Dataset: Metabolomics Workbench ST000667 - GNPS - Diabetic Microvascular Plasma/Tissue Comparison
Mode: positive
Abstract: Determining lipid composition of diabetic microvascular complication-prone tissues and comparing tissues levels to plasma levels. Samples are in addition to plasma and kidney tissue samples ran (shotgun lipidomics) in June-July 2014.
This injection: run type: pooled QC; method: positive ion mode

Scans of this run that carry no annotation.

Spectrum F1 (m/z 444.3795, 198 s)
pk 59.063 0.765 | pk 310.213 0.040 | pk 323.224 0.080 | pk 324.228 0.216 | pk 342.243 0.097 | pk 384.247 0.057 | pk 444.379 1.000

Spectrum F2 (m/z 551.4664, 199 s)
pk 195.036 0.323 | pk 217.014 0.600 | pk 387.288 0.170 | pk 491.228 0.359 | pk 491.315 0.287 | pk 515.449 0.294 | pk 533.443 0.249 | pk 533.467 0.848 | pk 534.285 0.200 | pk 551.472 1.000

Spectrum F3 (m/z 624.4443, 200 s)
pk 165.091 0.381 | pk 431.387 1.000 | pk 607.418 0.135 | pk 624.444 0.588

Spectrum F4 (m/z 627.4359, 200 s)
pk 59.062 0.385 | pk 165.093 0.520 | pk 166.091 0.348 | pk 195.038 0.440 | pk 219.181 0.333 | pk 432.396 0.608 | pk 434.394 0.750 | pk 567.203 0.964 | pk 609.355 0.444 | pk 610.398 1.000

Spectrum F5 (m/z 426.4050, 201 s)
pk 59.062 0.612 | pk 195.038 0.034 | pk 300.985 0.042 | pk 343.242 0.045 | pk 391.351 0.239 | pk 409.356 0.269 | pk 409.391 0.146 | pk 426.402 1.000

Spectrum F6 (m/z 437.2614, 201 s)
pk 59.063 0.240 | pk 59.068 0.071 | pk 243.081 0.048 | pk 256.949 0.147 | pk 256.966 1.000 | pk 268.897 0.100 | pk 274.970 0.152 | pk 316.977 0.055 | pk 384.333 0.120 | pk 420.228 0.314

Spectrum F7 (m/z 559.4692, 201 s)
pk 243.017 0.023 | pk 365.136 0.079 | pk 447.337 0.031 | pk 449.188 0.104 | pk 499.159 0.044 | pk 539.241 0.034 | pk 541.464 0.051 | pk 542.293 0.034 | pk 542.430 0.023 | pk 559.469 1.000

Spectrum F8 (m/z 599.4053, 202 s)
pk 219.173 0.984 | pk 220.178 1.000 | pk 221.180 0.394 | pk 314.999 0.045 | pk 526.334 0.052 | pk 539.233 0.087 | pk 546.497 0.109 | pk 582.378 0.123 | pk 582.406 0.052 | pk 599.410 0.901

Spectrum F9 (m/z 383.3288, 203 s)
pk 59.064 0.026 | pk 81.072 0.016 | pk 200.970 0.016 | pk 218.979 0.030 | pk 323.003 0.033 | pk 323.226 0.354 | pk 325.286 0.036 | pk 341.238 0.106 | pk 365.318 0.016 | pk 383.332 1.000

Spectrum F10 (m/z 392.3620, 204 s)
pk 59.063 1.000 | pk 149.024 0.101 | pk 150.028 0.075 | pk 271.938 0.121 | pk 289.950 0.046 | pk 392.363 0.527

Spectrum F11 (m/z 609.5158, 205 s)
pk 59.063 0.141 | pk 195.034 0.117 | pk 415.208 0.437 | pk 547.262 0.103 | pk 549.295 0.109 | pk 553.118 0.094 | pk 574.484 0.165 | pk 574.511 0.186 | pk 592.487 0.226 | pk 609.516 1.000

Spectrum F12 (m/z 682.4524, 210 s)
pk 59.064 0.102 | pk 119.086 0.044 | pk 133.063 0.027 | pk 307.121 0.023 | pk 531.273 0.049 | pk 545.251 0.027 | pk 609.267 0.022 | pk 637.342 0.057 | pk 665.346 0.174 | pk 682.455 1.000

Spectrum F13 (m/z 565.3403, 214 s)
pk 116.968 0.065 | pk 195.036 1.000 | pk 311.016 0.056 | pk 329.008 0.212 | pk 371.053 0.979 | pk 453.133 0.045 | pk 509.184 0.109

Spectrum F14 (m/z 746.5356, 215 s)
pk 177.092 0.142 | pk 184.072 0.064 | pk 547.309 0.026 | pk 547.341 0.019 | pk 686.285 0.018 | pk 686.372 0.027 | pk 728.520 0.283 | pk 729.326 0.036 | pk 729.358 0.017 | pk 746.539 1.000

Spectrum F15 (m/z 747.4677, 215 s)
pk 276.097 0.123 | pk 456.216 0.084 | pk 506.193 0.509 | pk 553.252 0.214 | pk 562.250 0.490 | pk 600.317 0.070 | pk 618.320 1.000 | pk 674.386 0.448 | pk 730.444 0.218 | pk 747.469 0.507

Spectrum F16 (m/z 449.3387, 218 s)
pk 59.063 0.572 | pk 153.125 0.082 | pk 195.039 0.066 | pk 261.220 0.048 | pk 279.231 0.181 | pk 323.025 0.046 | pk 376.214 0.037 | pk 388.925 0.034 | pk 408.278 0.035 | pk 449.337 1.000

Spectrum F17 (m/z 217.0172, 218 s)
pk 54.990 0.016 | pk 71.953 0.010 | pk 97.990 0.012 | pk 98.976 0.106 | pk 114.916 0.009 | pk 116.988 0.009 | pk 155.065 0.015 | pk 157.019 0.060 | pk 217.020 1.000

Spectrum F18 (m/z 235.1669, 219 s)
pk 55.061 0.015 | pk 57.072 0.056 | pk 98.975 0.047 | pk 108.929 0.015 | pk 157.019 0.080 | pk 179.105 0.201 | pk 193.021 0.082 | pk 217.022 0.130 | pk 218.111 0.109 | pk 235.170 1.000

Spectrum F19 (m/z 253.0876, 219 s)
pk 59.063 0.421 | pk 116.969 0.741 | pk 134.980 0.061 | pk 195.036 1.000 | pk 253.087 0.143

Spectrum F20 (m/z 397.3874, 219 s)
pk 149.026 0.310 | pk 150.029 0.240 | pk 216.948 0.392 | pk 256.965 1.000 | pk 274.979 0.471 | pk 277.030 0.449 | pk 337.043 0.338 | pk 337.089 0.270 | pk 337.244 0.360 | pk 380.216 0.335

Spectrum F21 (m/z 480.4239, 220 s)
pk 133.086 0.130 | pk 239.159 0.063 | pk 281.049 0.120 | pk 297.076 0.132 | pk 355.072 0.077 | pk 371.103 0.059 | pk 420.251 0.084 | pk 445.375 0.065 | pk 463.397 1.000 | pk 480.422 0.219

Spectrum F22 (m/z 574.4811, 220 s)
pk 277.212 0.338 | pk 277.227 0.055 | pk 279.232 0.204 | pk 366.380 0.047 | pk 373.309 0.072 | pk 473.360 0.126 | pk 483.381 0.073 | pk 539.441 0.125 | pk 557.456 1.000 | pk 574.484 0.627

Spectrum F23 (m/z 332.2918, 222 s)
pk 93.053 0.033 | pk 105.035 0.047 | pk 138.089 0.068 | pk 149.064 0.155 | pk 207.089 0.096 | pk 223.065 0.078 | pk 240.260 0.054 | pk 250.152 0.037 | pk 315.135 0.062 | pk 332.291 1.000

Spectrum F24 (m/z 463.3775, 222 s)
pk 195.033 0.427 | pk 298.942 0.302 | pk 298.974 0.302 | pk 337.347 0.321 | pk 381.279 0.427 | pk 381.299 1.000 | pk 403.282 0.573 | pk 403.361 0.682 | pk 445.352 0.246 | pk 446.123 0.369

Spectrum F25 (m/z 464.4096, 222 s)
pk 165.090 0.554 | pk 181.026 0.082 | pk 382.300 0.051 | pk 429.083 0.047 | pk 429.369 0.364 | pk 447.287 1.000

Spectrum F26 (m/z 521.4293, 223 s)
pk 59.062 0.293 | pk 134.981 0.073 | pk 195.033 0.321 | pk 381.287 0.092 | pk 381.307 0.184 | pk 460.256 0.067 | pk 461.250 0.067 | pk 461.272 0.101 | pk 504.328 0.070 | pk 521.425 1.000

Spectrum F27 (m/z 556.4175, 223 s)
pk 133.063 0.065 | pk 177.090 0.311 | pk 357.067 0.053 | pk 371.228 0.123 | pk 405.298 0.064 | pk 521.390 0.050 | pk 521.443 0.064 | pk 539.272 0.079 | pk 539.409 0.056 | pk 556.424 1.000

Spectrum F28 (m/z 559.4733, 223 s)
pk 439.306 0.090 | pk 455.212 0.039 | pk 479.266 0.120 | pk 499.196 0.123 | pk 499.238 0.055 | pk 499.326 0.164 | pk 515.204 0.042 | pk 523.452 0.098 | pk 541.459 0.121 | pk 559.471 1.000

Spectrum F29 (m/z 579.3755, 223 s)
pk 59.063 0.157 | pk 298.307 0.068 | pk 433.372 0.055 | pk 447.105 0.056 | pk 461.283 0.113 | pk 519.017 0.090 | pk 519.228 0.225 | pk 543.462 0.153 | pk 561.487 0.793 | pk 579.384 1.000

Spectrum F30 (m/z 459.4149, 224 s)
pk 59.062 1.000 | pk 234.897 0.049 | pk 256.970 0.103 | pk 325.235 0.347 | pk 338.990 0.177 | pk 399.265 0.513 | pk 459.410 0.987

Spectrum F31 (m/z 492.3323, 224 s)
pk 116.969 0.189 | pk 195.037 1.000 | pk 251.045 0.149 | pk 307.107 0.246 | pk 363.170 0.496 | pk 383.031 0.078 | pk 411.093 0.102 | pk 419.235 0.520 | pk 475.299 0.752 | pk 492.331 0.321

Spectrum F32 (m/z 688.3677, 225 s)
pk 285.170 0.144 | pk 395.192 0.085 | pk 403.216 0.105 | pk 431.226 0.261 | pk 431.244 0.088 | pk 549.285 0.184 | pk 551.287 0.675 | pk 671.334 0.513 | pk 671.374 0.144 | pk 688.369 1.000

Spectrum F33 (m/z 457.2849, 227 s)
pk 256.961 0.130 | pk 289.102 0.122 | pk 314.983 0.199 | pk 323.227 0.395 | pk 337.240 0.295 | pk 345.160 0.300 | pk 355.252 0.129 | pk 396.988 0.341 | pk 401.225 0.828 | pk 457.287 1.000

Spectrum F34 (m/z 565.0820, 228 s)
pk 104.108 0.045 | pk 184.073 0.050 | pk 195.035 0.231 | pk 310.998 0.044 | pk 329.004 0.188 | pk 371.053 1.000 | pk 565.087 0.144

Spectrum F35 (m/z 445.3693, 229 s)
pk 147.027 0.279 | pk 147.116 0.265 | pk 175.056 0.259 | pk 315.014 0.245 | pk 361.096 0.635 | pk 417.164 0.518 | pk 427.358 1.000 | pk 428.308 0.286 | pk 428.378 0.524 | pk 429.084 0.239

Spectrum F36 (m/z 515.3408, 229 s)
pk 59.063 0.132 | pk 217.019 0.009 | pk 237.091 0.028 | pk 348.915 0.011 | pk 384.934 0.048 | pk 392.986 0.024 | pk 394.970 0.012 | pk 413.069 0.050 | pk 515.336 1.000

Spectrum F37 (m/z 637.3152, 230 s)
pk 59.062 0.047 | pk 337.026 0.050 | pk 393.092 0.054 | pk 456.934 0.023 | pk 525.181 0.125 | pk 555.091 0.045 | pk 581.239 0.298 | pk 637.308 1.000

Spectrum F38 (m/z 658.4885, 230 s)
pk 133.065 0.030 | pk 177.090 0.257 | pk 459.258 0.055 | pk 459.284 0.011 | pk 598.414 0.091 | pk 620.408 0.012 | pk 641.401 0.014 | pk 658.487 1.000

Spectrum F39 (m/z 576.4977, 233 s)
pk 279.231 0.324 | pk 523.448 0.091 | pk 541.457 0.138 | pk 559.470 1.000 | pk 576.493 0.602

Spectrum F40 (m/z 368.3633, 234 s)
pk 59.062 1.000 | pk 149.019 0.124 | pk 239.233 0.209 | pk 307.981 0.356 | pk 310.309 0.239 | pk 333.201 0.124 | pk 333.271 0.247 | pk 350.305 0.127 | pk 351.239 0.698 | pk 351.304 0.127

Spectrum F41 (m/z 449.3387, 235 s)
pk 59.062 0.687 | pk 170.923 0.031 | pk 195.032 0.131 | pk 196.039 0.033 | pk 222.885 0.035 | pk 324.951 0.063 | pk 372.983 0.091 | pk 389.255 0.197 | pk 407.266 0.071 | pk 449.340 1.000

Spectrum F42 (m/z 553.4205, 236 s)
pk 59.064 0.171 | pk 217.018 0.075 | pk 245.234 0.025 | pk 359.310 0.024 | pk 447.993 0.019 | pk 489.463 0.020 | pk 493.143 0.030 | pk 493.347 0.040 | pk 517.445 0.039 | pk 553.421 1.000

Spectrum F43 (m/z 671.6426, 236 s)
pk 59.064 0.092 | pk 184.076 0.323 | pk 301.290 0.107 | pk 319.302 0.573 | pk 336.328 1.000 | pk 542.164 0.131 | pk 598.213 0.325 | pk 611.390 0.093 | pk 654.279 0.769 | pk 671.638 0.576

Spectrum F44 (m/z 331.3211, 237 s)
pk 59.062 0.202 | pk 91.055 0.656 | pk 92.060 0.331 | pk 116.966 0.201 | pk 149.024 0.762 | pk 150.026 0.583 | pk 206.089 0.201 | pk 271.040 0.158 | pk 273.014 0.303 | pk 314.151 1.000

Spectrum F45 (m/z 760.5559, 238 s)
pk 177.090 0.107 | pk 184.075 0.046 | pk 355.068 0.012 | pk 429.085 0.011 | pk 547.312 0.027 | pk 631.314 0.011 | pk 700.362 0.012 | pk 742.537 0.175 | pk 742.574 0.021 | pk 760.555 1.000

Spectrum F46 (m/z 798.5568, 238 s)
pk 184.073 0.198 | pk 780.549 1.000 | pk 798.560 0.577

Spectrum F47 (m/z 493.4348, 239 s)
pk 59.063 0.479 | pk 195.037 0.231 | pk 238.998 0.221 | pk 307.107 0.219 | pk 363.171 0.278 | pk 364.177 0.704 | pk 420.229 0.317 | pk 433.023 0.241 | pk 476.297 1.000 | pk 493.438 0.730

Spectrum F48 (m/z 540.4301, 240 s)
pk 165.096 0.062 | pk 189.092 0.052 | pk 191.107 0.187 | pk 211.097 0.103 | pk 235.098 0.090 | pk 253.107 0.230 | pk 327.195 0.152 | pk 505.400 0.053 | pk 523.400 0.480 | pk 540.434 1.000

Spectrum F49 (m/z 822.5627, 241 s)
pk 184.074 0.155 | pk 581.232 0.036 | pk 762.350 0.036 | pk 804.554 0.762 | pk 804.617 0.034 | pk 822.556 1.000

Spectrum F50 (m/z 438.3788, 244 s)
pk 89.061 0.235 | pk 133.087 0.198 | pk 149.023 0.055 | pk 177.112 0.070 | pk 239.148 1.000 | pk 257.963 0.192 | pk 397.287 0.060 | pk 403.349 0.225 | pk 421.253 0.123 | pk 421.348 0.699

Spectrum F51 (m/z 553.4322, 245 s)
pk 59.062 0.156 | pk 255.235 0.071 | pk 413.262 0.090 | pk 433.245 0.138 | pk 493.241 0.059 | pk 517.451 0.081 | pk 535.482 0.226 | pk 536.331 0.021 | pk 536.473 0.144 | pk 553.434 1.000

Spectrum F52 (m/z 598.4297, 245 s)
pk 404.140 0.104 | pk 405.373 1.000 | pk 470.369 0.112 | pk 527.470 0.198 | pk 545.379 0.121 | pk 545.487 0.192 | pk 545.504 0.071 | pk 563.503 0.123 | pk 581.503 0.372 | pk 598.434 0.881

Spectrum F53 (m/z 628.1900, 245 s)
pk 223.061 0.282 | pk 237.083 0.220 | pk 266.996 0.164 | pk 281.049 0.179 | pk 355.071 0.973 | pk 371.102 1.000 | pk 429.092 0.188 | pk 445.119 0.249 | pk 593.151 0.122 | pk 628.194 0.698

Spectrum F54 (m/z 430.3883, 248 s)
pk 98.096 0.011 | pk 116.109 0.008 | pk 156.138 0.035 | pk 174.148 0.125 | pk 239.237 0.012 | pk 297.278 0.160 | pk 395.335 0.008 | pk 412.371 0.025 | pk 413.361 0.019 | pk 430.388 1.000

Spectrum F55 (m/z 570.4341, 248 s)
pk 133.066 0.048 | pk 133.085 0.030 | pk 177.091 0.690 | pk 371.207 0.105 | pk 371.232 0.041 | pk 489.468 0.070 | pk 517.463 0.088 | pk 535.471 0.077 | pk 553.490 0.051 | pk 570.437 1.000

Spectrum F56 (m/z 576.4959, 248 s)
pk 279.233 0.467 | pk 541.464 0.095 | pk 559.469 1.000 | pk 576.496 0.583

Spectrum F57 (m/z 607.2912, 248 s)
pk 217.018 0.487 | pk 301.148 0.052 | pk 413.266 1.000 | pk 607.290 0.568

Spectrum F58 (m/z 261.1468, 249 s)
pk 98.976 1.000 | pk 99.979 0.475 | pk 140.001 0.321 | pk 140.999 0.282 | pk 158.996 0.454 | pk 159.032 0.200 | pk 160.001 0.200 | pk 160.040 0.258 | pk 180.978 0.142 | pk 201.045 0.749

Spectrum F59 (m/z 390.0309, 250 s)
pk 116.968 0.178 | pk 117.969 0.257 | pk 134.973 0.045 | pk 149.021 0.106 | pk 195.035 1.000 | pk 196.040 0.944 | pk 311.294 0.607 | pk 372.050 0.149 | pk 372.067 0.168 | pk 373.341 0.187

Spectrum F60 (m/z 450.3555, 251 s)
pk 59.063 1.000 | pk 60.067 0.124 | pk 433.150 0.058

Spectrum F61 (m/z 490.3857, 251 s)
pk 83.090 0.106 | pk 100.113 0.857 | pk 116.973 0.053 | pk 238.088 0.090 | pk 318.115 0.078 | pk 378.093 0.132 | pk 432.402 0.061 | pk 473.370 0.127 | pk 490.386 1.000

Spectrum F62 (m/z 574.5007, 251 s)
pk 401.420 0.194 | pk 419.422 0.441 | pk 437.436 1.000 | pk 465.433 0.536 | pk 515.339 0.109 | pk 521.455 0.183 | pk 539.463 0.481 | pk 557.448 0.286 | pk 557.474 0.969 | pk 574.499 0.462

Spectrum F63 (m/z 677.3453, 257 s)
pk 59.063 0.117 | pk 616.174 0.088 | pk 617.177 0.891 | pk 677.346 1.000

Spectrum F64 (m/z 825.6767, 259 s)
pk 175.133 0.058 | pk 184.072 0.172 | pk 233.175 0.088 | pk 291.220 0.074 | pk 349.257 0.051 | pk 541.393 1.000 | pk 669.481 0.061 | pk 807.568 0.962 | pk 808.646 0.383 | pk 825.674 0.859

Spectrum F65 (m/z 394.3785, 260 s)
pk 59.063 1.000 | pk 89.059 0.140 | pk 149.026 0.118 | pk 195.124 0.528 | pk 232.989 0.199 | pk 289.990 0.167 | pk 293.005 0.199 | pk 377.322 0.132 | pk 377.337 0.123 | pk 394.379 0.664

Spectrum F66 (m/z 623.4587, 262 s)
pk 59.065 0.179 | pk 195.036 0.049 | pk 371.044 0.065 | pk 371.058 0.166 | pk 429.104 0.031 | pk 450.967 0.024 | pk 563.157 0.035 | pk 563.284 0.035 | pk 606.280 0.040 | pk 623.452 1.000

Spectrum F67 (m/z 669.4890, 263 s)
pk 59.064 0.024 | pk 195.034 0.010 | pk 464.436 0.011 | pk 486.427 0.182 | pk 610.419 0.214 | pk 669.490 1.000

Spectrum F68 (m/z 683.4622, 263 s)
pk 119.086 0.101 | pk 133.066 0.066 | pk 195.035 0.079 | pk 237.163 0.072 | pk 532.274 0.077 | pk 546.258 0.075 | pk 621.416 0.065 | pk 642.274 0.169 | pk 666.350 0.534 | pk 683.461 1.000

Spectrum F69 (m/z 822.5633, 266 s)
pk 184.073 0.226 | pk 804.552 1.000 | pk 822.561 0.877

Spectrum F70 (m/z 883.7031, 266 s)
pk 175.133 0.077 | pk 233.175 0.068 | pk 291.218 0.044 | pk 349.261 0.048 | pk 599.434 1.000 | pk 866.688 0.320 | pk 883.714 0.796

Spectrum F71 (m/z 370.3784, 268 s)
pk 59.063 1.000 | pk 312.328 0.149 | pk 325.335 0.046 | pk 353.340 0.120 | pk 370.380 0.321

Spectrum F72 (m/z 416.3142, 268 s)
pk 113.097 0.170 | pk 135.083 0.222 | pk 191.144 0.135 | pk 193.121 0.140 | pk 287.162 0.304 | pk 299.162 0.307 | pk 343.235 0.192 | pk 356.241 0.120 | pk 399.250 1.000 | pk 416.319 0.314

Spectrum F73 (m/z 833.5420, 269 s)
pk 184.076 0.035 | pk 219.175 0.143 | pk 524.271 0.062 | pk 542.279 0.053 | pk 704.394 0.109 | pk 757.557 0.268 | pk 760.445 0.042 | pk 775.569 0.144 | pk 816.515 0.065 | pk 833.544 1.000

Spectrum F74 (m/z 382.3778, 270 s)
pk 59.063 0.849 | pk 324.326 0.285 | pk 382.378 1.000

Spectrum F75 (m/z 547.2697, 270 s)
pk 59.062 0.134 | pk 195.037 0.096 | pk 378.921 0.054 | pk 427.013 0.503 | pk 427.052 0.071 | pk 445.015 0.073 | pk 445.023 0.068 | pk 487.042 0.132 | pk 530.355 0.064 | pk 547.268 1.000

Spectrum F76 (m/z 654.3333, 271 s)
pk 525.179 0.093 | pk 581.242 0.364 | pk 637.303 1.000 | pk 654.331 0.232

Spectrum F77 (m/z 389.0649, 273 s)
pk 116.968 0.256 | pk 195.036 1.000 | pk 371.054 0.212 | pk 389.060 0.067

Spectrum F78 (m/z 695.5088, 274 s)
pk 59.063 0.028 | pk 339.347 0.032 | pk 344.351 0.041 | pk 512.444 0.205 | pk 526.477 0.019 | pk 580.538 0.404 | pk 589.242 0.018 | pk 636.434 0.359 | pk 678.686 0.023 | pk 695.507 1.000

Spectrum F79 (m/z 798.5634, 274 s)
pk 184.073 0.221 | pk 360.324 0.048 | pk 780.548 1.000 | pk 798.560 0.567

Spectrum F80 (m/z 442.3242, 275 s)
pk 104.992 0.138 | pk 327.293 0.090 | pk 360.325 1.000 | pk 407.259 0.080

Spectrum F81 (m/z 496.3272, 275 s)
pk 376.288 0.337 | pk 394.298 0.101 | pk 436.310 1.000

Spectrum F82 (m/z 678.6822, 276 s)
pk 304.311 0.056 | pk 322.317 0.098 | pk 323.322 0.096 | pk 324.325 0.043 | pk 338.342 0.313 | pk 339.346 0.823 | pk 340.350 1.000 | pk 341.094 0.134 | pk 341.351 0.337 | pk 678.685 0.855

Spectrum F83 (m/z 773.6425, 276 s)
pk 184.075 0.068 | pk 376.290 0.077 | pk 436.309 1.000 | pk 454.321 0.041 | pk 773.643 0.608

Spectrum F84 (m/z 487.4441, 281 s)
pk 59.063 1.000 | pk 195.037 0.213 | pk 270.247 0.401 | pk 281.007 0.136 | pk 367.282 0.195 | pk 427.001 0.126 | pk 427.247 0.656 | pk 427.264 0.126 | pk 427.277 0.084 | pk 469.414 0.132

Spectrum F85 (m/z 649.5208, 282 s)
pk 184.073 0.440 | pk 533.101 0.018 | pk 587.183 0.019 | pk 621.327 0.022 | pk 649.528 1.000

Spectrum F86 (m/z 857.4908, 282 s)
pk 219.175 0.068 | pk 275.086 0.087 | pk 361.098 0.072 | pk 579.266 0.122 | pk 781.560 0.078 | pk 797.430 0.961 | pk 799.562 0.053 | pk 857.489 1.000

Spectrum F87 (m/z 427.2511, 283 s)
pk 164.984 0.103 | pk 179.001 0.167 | pk 180.981 0.053 | pk 194.998 0.074 | pk 196.971 0.020 | pk 247.066 0.038 | pk 261.079 0.040 | pk 265.069 0.025 | pk 344.991 0.024 | pk 427.252 1.000

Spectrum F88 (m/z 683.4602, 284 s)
pk 455.130 0.048 | pk 500.441 0.173 | pk 510.184 0.116 | pk 511.190 0.162 | pk 566.253 0.095 | pk 567.253 0.184 | pk 622.310 0.225 | pk 623.315 1.000 | pk 624.436 0.273

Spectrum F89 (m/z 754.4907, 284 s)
pk 338.340 0.140 | pk 417.158 1.000 | pk 621.311 0.097 | pk 694.364 0.108 | pk 698.172 0.095 | pk 737.247 0.243 | pk 754.486 0.320

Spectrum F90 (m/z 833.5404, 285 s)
pk 219.174 0.153 | pk 417.159 0.913 | pk 648.329 0.086 | pk 704.370 0.093 | pk 760.446 0.081 | pk 770.503 0.135 | pk 770.530 0.067 | pk 798.515 0.070 | pk 815.571 0.131 | pk 833.546 1.000

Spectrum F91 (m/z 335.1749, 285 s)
pk 205.037 0.047 | pk 216.952 0.044 | pk 223.054 0.078 | pk 243.171 0.060 | pk 256.966 0.091 | pk 271.204 0.262 | pk 279.115 0.088 | pk 281.141 0.078 | pk 283.143 0.093 | pk 335.176 1.000

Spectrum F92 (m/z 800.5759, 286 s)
pk 184.074 0.228 | pk 782.568 1.000 | pk 800.579 0.687

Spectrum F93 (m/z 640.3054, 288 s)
pk 336.182 0.057 | pk 454.127 0.073 | pk 455.130 0.079 | pk 509.186 0.047 | pk 510.190 0.224 | pk 511.193 0.308 | pk 566.252 0.117 | pk 567.255 0.317 | pk 622.314 0.179 | pk 623.316 1.000

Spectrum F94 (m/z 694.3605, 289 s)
pk 509.186 0.136 | pk 565.255 0.119 | pk 579.535 0.237 | pk 621.309 1.000

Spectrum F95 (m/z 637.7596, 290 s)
pk 223.053 0.064 | pk 271.206 0.046 | pk 279.115 0.060 | pk 335.176 0.079 | pk 453.123 0.119 | pk 509.186 0.397 | pk 565.247 0.263 | pk 621.311 1.000

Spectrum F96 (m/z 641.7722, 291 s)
pk 511.191 0.112 | pk 512.195 0.172 | pk 567.252 0.053 | pk 568.255 0.159 | pk 624.319 1.000

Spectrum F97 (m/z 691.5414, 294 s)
pk 184.073 0.337 | pk 691.537 1.000

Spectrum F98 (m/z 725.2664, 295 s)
pk 184.073 0.077 | pk 643.290 0.931 | pk 683.232 0.094 | pk 684.234 1.000 | pk 725.276 0.830

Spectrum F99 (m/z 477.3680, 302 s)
pk 59.063 0.607 | pk 195.034 0.048 | pk 215.144 0.047 | pk 279.118 0.076 | pk 335.177 0.070 | pk 361.098 0.059 | pk 416.942 0.051 | pk 417.145 0.059 | pk 442.328 0.049 | pk 477.374 1.000

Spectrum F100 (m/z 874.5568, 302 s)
pk 59.063 0.040 | pk 195.038 0.048 | pk 253.089 0.191 | pk 254.090 0.043 | pk 597.484 0.087 | pk 680.367 0.161 | pk 816.576 0.043 | pk 856.597 0.045 | pk 857.486 0.059 | pk 874.569 1.000
